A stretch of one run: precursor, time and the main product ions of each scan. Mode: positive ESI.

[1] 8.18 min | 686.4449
ABUNDANT (over 40%): 97.0973 133.0880 147.1110 179.1329 186.1272 251.1148 277.2080 363.2549 377.2255 380.7845 385.7242 415.2328 465.3489 483.3762 560.4039 645.4432 674.6715 684.4609.

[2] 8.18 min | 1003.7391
ABUNDANT (over 40%): 173.1525 231.1916. LESS ABUNDANT (10 to 40%): 101.0976 115.1116 174.1581 175.1281 232.2030 233.1747 249.2069 250.2099 289.2428 290.2630 307.2518 317.1889 365.2846 434.8130 483.3324 1003.7421.

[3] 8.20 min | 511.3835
ABUNDANT (over 40%): 115.1095 173.1521 175.1304 233.1744. LESS ABUNDANT (10 to 40%): 81.0315 95.0515 115.0693 117.0915 121.0672 159.1367 214.1536 231.1923 249.2026 254.0929 269.7124 290.1642 312.2177 508.5872.

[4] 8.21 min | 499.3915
ABUNDANT (over 40%): 499.3959. LESS ABUNDANT (10 to 40%): 126.1393 175.1270 205.0605 497.3614. LOW ABUNDANCE (up to 10%): 117.0916 173.1516 195.0839 218.0030 260.8383 261.1021 281.1006 365.2574 368.2627 405.3552 419.2693 430.7441 496.5689.

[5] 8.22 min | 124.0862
ABUNDANT (over 40%): 124.0867. LESS ABUNDANT (10 to 40%): 123.0911.

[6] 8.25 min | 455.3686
ABUNDANT (over 40%): 455.3669. LESS ABUNDANT (10 to 40%): 81.0708 97.0989 162.9118 178.9244 179.1056 183.9648 193.0223 231.1383 232.2478 239.1235 267.2776 293.1360 327.9173 338.2830 375.3468 452.4996. LOW ABUNDANCE (up to 10%): 289.2857.

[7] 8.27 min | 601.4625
ABUNDANT (over 40%): 601.4643. LESS ABUNDANT (10 to 40%): 598.3945 598.8977 599.4086. LOW ABUNDANCE (up to 10%): 115.0969 162.9041 213.1111 233.1743 247.0032 261.1048 365.1349 383.3017 397.2122 506.3341 553.2564 598.3572 598.8608 599.6470.

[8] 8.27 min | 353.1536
ABUNDANT (over 40%): 353.1540. LESS ABUNDANT (10 to 40%): 80.9453 173.1224 199.0870 331.2829 331.3054 335.1804 348.6835 349.3234 351.2168.

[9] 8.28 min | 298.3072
ABUNDANT (over 40%): 298.3057. LESS ABUNDANT (10 to 40%): 165.0923 238.1667 264.1029 269.0157. LOW ABUNDANCE (up to 10%): 274.9074.

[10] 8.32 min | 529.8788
ABUNDANT (over 40%): 89.0642 117.0949 133.0882 155.1427 173.1596 175.1307 177.0624 177.1115 197.2261 233.1689 250.2476 299.2891 333.1899 501.3826 518.8699 521.3679 524.7291 526.2950.

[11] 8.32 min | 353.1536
ABUNDANT (over 40%): 353.1569. LESS ABUNDANT (10 to 40%): 123.1159 240.1692 255.1640 286.8629 309.0836 313.2925 327.8353 331.3096 335.1923 335.2433 351.1991 351.2290. LOW ABUNDANCE (up to 10%): 229.2234.

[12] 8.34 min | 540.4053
ABUNDANT (over 40%): 115.1105 117.0906 173.1523 175.1328 231.1965. LESS ABUNDANT (10 to 40%): 81.0357 101.0966 116.1136 159.1346 191.1662 214.1593 233.1722 255.1605 311.2155 337.1087 365.2871 371.2368 429.2774.

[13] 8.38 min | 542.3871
ABUNDANT (over 40%): 115.1111 117.0901 173.1530. LESS ABUNDANT (10 to 40%): 102.0989 118.0939 175.1327 185.1357 231.1950 233.1709 249.2008 307.2427 503.3464. LOW ABUNDANCE (up to 10%): 81.0281 232.2001 251.1853 289.2372 291.2204 429.2764.

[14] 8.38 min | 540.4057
ABUNDANT (over 40%): 115.1108 117.0911 173.1531 175.1333 233.1735. LESS ABUNDANT (10 to 40%): 81.0333 115.0757 117.1112 157.1183 231.1503 241.1973 291.2162 309.2226 348.2819 369.2657 429.2812 537.6182 538.6146.

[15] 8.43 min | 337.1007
ABUNDANT (over 40%): 337.1034. LESS ABUNDANT (10 to 40%): 97.1010 335.1928. LOW ABUNDANCE (up to 10%): 107.0906 188.9111 239.1176 240.2121 244.9577 251.0385 321.2087.

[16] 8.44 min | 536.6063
ABUNDANT (over 40%): 536.6116. LESS ABUNDANT (10 to 40%): 117.0947 152.9796 173.1544 214.9731 247.0473 263.1945 269.1336 271.1237 282.2735 284.3333 298.3247 348.7397 353.2093 397.3358 451.3698 477.0299 533.4914.

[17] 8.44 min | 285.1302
ABUNDANT (over 40%): 285.1263. LESS ABUNDANT (10 to 40%): 97.0990 113.0869 185.1066 194.8668 219.9862 227.0873 234.8929 235.8889 244.8704 248.2413 251.1995 269.2480 279.8996 280.8967. LOW ABUNDANCE (up to 10%): 193.8701 229.1808.

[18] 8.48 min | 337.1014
ABUNDANT (over 40%): 337.1031. LESS ABUNDANT (10 to 40%): 187.8672 283.2852 335.0682. LOW ABUNDANCE (up to 10%): 176.8716 332.1982.

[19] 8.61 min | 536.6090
ABUNDANT (over 40%): 536.6144. LESS ABUNDANT (10 to 40%): 125.1014 232.1845 268.2459 282.3152 283.3052 284.3333 286.3098 298.3491 299.2889 305.2719 308.2890 457.2959 470.1524 497.2925 531.8234. LOW ABUNDANCE (up to 10%): 123.1158 441.3565.

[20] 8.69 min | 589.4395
ABUNDANT (over 40%): 117.0936 173.1545. LESS ABUNDANT (10 to 40%): 103.1015 115.1130 118.0957 173.1225 174.1564 175.1302 232.0567 233.1722 289.8517 291.2154 309.1633 508.4557 555.3806 570.7858 582.4107 587.3522.

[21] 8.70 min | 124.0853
ABUNDANT (over 40%): 124.0876. LESS ABUNDANT (10 to 40%): 123.1178 124.0366.

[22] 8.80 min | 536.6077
ABUNDANT (over 40%): 282.2782 536.6135. LESS ABUNDANT (10 to 40%): 173.1175 175.1357 177.1656 281.2891 282.2403 283.2113 284.2880 298.3490 299.3080 310.3064 391.2581 398.9454 425.3096 455.8958 532.7055 534.4950.

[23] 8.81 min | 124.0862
ABUNDANT (over 40%): 124.0869. LESS ABUNDANT (10 to 40%): 123.0901 123.9635 124.0367. LOW ABUNDANCE (up to 10%): 124.1343.

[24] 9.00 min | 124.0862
ABUNDANT (over 40%): 124.0863. LESS ABUNDANT (10 to 40%): 107.0595.

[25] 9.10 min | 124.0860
ABUNDANT (over 40%): 124.0872. LESS ABUNDANT (10 to 40%): 123.0918. LOW ABUNDANCE (up to 10%): 124.0304 124.1103.

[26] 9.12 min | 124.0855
ABUNDANT (over 40%): 124.0870. LESS ABUNDANT (10 to 40%): 83.0646.

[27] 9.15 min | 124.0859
ABUNDANT (over 40%): 124.0855. LOW ABUNDANCE (up to 10%): 107.1339.

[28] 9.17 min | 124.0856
ABUNDANT (over 40%): 124.0871. LESS ABUNDANT (10 to 40%): 123.0879 124.1139. LOW ABUNDANCE (up to 10%): 123.1043 124.0452.

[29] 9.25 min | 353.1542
ABUNDANT (over 40%): 353.1548. LESS ABUNDANT (10 to 40%): 189.9936 294.1599 295.1273 351.1792 351.2097.

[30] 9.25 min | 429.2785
ABUNDANT (over 40%): 429.2792. LESS ABUNDANT (10 to 40%): 165.1000 206.0909 240.2705 262.1905 331.2653 387.2381 410.4324 427.2968 427.3444.

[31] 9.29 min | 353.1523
ABUNDANT (over 40%): 353.1540. LESS ABUNDANT (10 to 40%): 137.0588 217.0712 267.1196 323.0486 333.1850 351.1753 351.2119.

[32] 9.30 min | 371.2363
ABUNDANT (over 40%): 371.2393. LESS ABUNDANT (10 to 40%): 268.2549 284.8147 311.1901 329.2044. LOW ABUNDANCE (up to 10%): 286.0057 291.1784 369.4243.

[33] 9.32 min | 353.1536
ABUNDANT (over 40%): 353.1544. LESS ABUNDANT (10 to 40%): 165.0919 173.1247 333.0612 351.2024 351.2422. LOW ABUNDANCE (up to 10%): 245.2843 257.8004 351.1960.

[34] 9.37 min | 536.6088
ABUNDANT (over 40%): 536.6064. LESS ABUNDANT (10 to 40%): 161.9898 173.1498 262.2669 263.1998 282.2801 282.3123 283.2802 284.2939 284.3259 297.3336 298.3429 379.0313. LOW ABUNDANCE (up to 10%): 197.8070 281.2894 299.3079 347.7384 534.5106.

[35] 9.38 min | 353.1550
ABUNDANT (over 40%): 351.1790 351.2135 353.1512. LESS ABUNDANT (10 to 40%): 115.0729 170.9980 313.1243 335.2793. LOW ABUNDANCE (up to 10%): 104.0901.

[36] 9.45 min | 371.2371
ABUNDANT (over 40%): 371.2376. LESS ABUNDANT (10 to 40%): 123.1104 149.0580 268.2634 269.2461 329.1968 330.1659 356.0682 369.4264. LOW ABUNDANCE (up to 10%): 233.0756.

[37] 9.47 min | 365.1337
ABUNDANT (over 40%): 365.1283. LESS ABUNDANT (10 to 40%): 82.9459 151.0952 158.1247 175.1107 323.1869 338.1566 350.1967. LOW ABUNDANCE (up to 10%): 349.2545.

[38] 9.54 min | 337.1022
ABUNDANT (over 40%): 337.1014. LOW ABUNDANCE (up to 10%): 267.1300 291.2184 291.9802 293.1315 319.2826.

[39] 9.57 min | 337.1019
ABUNDANT (over 40%): 337.0986. LOW ABUNDANCE (up to 10%): 229.8556 333.1661 335.2194.

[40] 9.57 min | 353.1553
ABUNDANT (over 40%): 351.2161 353.1560. LESS ABUNDANT (10 to 40%): 97.1005 169.0247 261.0621 319.2080.

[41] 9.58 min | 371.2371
ABUNDANT (over 40%): 371.2408. LESS ABUNDANT (10 to 40%): 101.0669 119.0851 175.1454 178.9105 215.1795 268.2184 284.1826 287.2931 335.2850 369.3473. LOW ABUNDANCE (up to 10%): 191.1311 234.0806 305.1380 330.1921 369.2972.

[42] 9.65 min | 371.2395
ABUNDANT (over 40%): 371.2384. LESS ABUNDANT (10 to 40%): 269.2733 313.1427 369.3513. LOW ABUNDANCE (up to 10%): 211.0632 237.1071 260.2362.

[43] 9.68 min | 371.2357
ABUNDANT (over 40%): 371.2385. LESS ABUNDANT (10 to 40%): 148.1168 268.2663 269.2636 302.8297 336.3331 343.0757. LOW ABUNDANCE (up to 10%): 225.1074 288.2193 301.1685 303.1833 329.2001 333.2322 351.2313.

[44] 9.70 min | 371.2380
ABUNDANT (over 40%): 371.2414. LESS ABUNDANT (10 to 40%): 261.2527 323.1920 324.0338 329.1873 369.2961 369.3593 369.4397. LOW ABUNDANCE (up to 10%): 172.9651 368.2655.

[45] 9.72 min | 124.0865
ABUNDANT (over 40%): 124.0857. LESS ABUNDANT (10 to 40%): 123.9633.

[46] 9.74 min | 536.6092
ABUNDANT (over 40%): 536.6111. LESS ABUNDANT (10 to 40%): 115.1097 249.0418 269.3131 284.3355 298.3524 310.2813 330.7182 347.2014 369.2143 370.1984 422.4757 434.3924 439.2622 480.1881 534.5494. LOW ABUNDANCE (up to 10%): 531.5745.

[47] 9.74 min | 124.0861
ABUNDANT (over 40%): 124.0864. LESS ABUNDANT (10 to 40%): 105.9518.

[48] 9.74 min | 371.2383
ABUNDANT (over 40%): 371.2419. LESS ABUNDANT (10 to 40%): 268.2552 329.1916 369.3023. LOW ABUNDANCE (up to 10%): 272.1212 310.1305.

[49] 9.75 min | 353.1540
ABUNDANT (over 40%): 353.1539. LESS ABUNDANT (10 to 40%): 87.0457 127.0869 175.1223 217.0803 261.0952 333.2036 351.2152.

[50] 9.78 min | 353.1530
ABUNDANT (over 40%): 175.1144 209.1499 215.0372 336.2571 351.2095. LESS ABUNDANT (10 to 40%): 155.0977 168.1230 261.1050 335.2062 338.2429.

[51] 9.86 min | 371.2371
ABUNDANT (over 40%): 371.2406. LESS ABUNDANT (10 to 40%): 147.1109 268.2396 278.2964 303.1602 309.2026 369.3683. LOW ABUNDANCE (up to 10%): 259.1270 268.2625 329.1997 330.2013.

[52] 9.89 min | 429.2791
ABUNDANT (over 40%): 429.2823. LESS ABUNDANT (10 to 40%): 228.0160 249.1306 258.9797 262.8818 264.9751 371.2540 424.8627 427.2427 427.3177. LOW ABUNDANCE (up to 10%): 362.9589.

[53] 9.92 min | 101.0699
ABUNDANT (over 40%): 101.0720. LESS ABUNDANT (10 to 40%): 100.1089.

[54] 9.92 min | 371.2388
ABUNDANT (over 40%): 371.2383. LESS ABUNDANT (10 to 40%): 369.2230 369.3003. LOW ABUNDANCE (up to 10%): 268.2658 300.0304 329.1817 359.3067.

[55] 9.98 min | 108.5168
ABUNDANT (over 40%): 78.0002 89.0077 98.0119 106.0133. LESS ABUNDANT (10 to 40%): 76.9310 79.0024 89.9513 97.9524 99.0156 100.0125 100.9471.

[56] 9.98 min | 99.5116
ABUNDANT (over 40%): 76.9362 84.9368 86.9918 87.0048 88.0025 89.0037 98.0092. LESS ABUNDANT (10 to 40%): 88.0276.

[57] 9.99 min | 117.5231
ABUNDANT (over 40%): 98.9621 99.9671 100.0348 109.0198 112.0556 115.9638.

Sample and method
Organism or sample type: Homo sapiens
Acquired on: maXis
Preparation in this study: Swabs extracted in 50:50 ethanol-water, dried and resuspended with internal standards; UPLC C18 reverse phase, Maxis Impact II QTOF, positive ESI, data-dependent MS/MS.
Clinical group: healthy
Material: skin swab, armpit
Method: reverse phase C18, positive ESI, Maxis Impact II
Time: Week 3
Dataset: Lululemon clothes study
Tags: clothes, beauty
Repository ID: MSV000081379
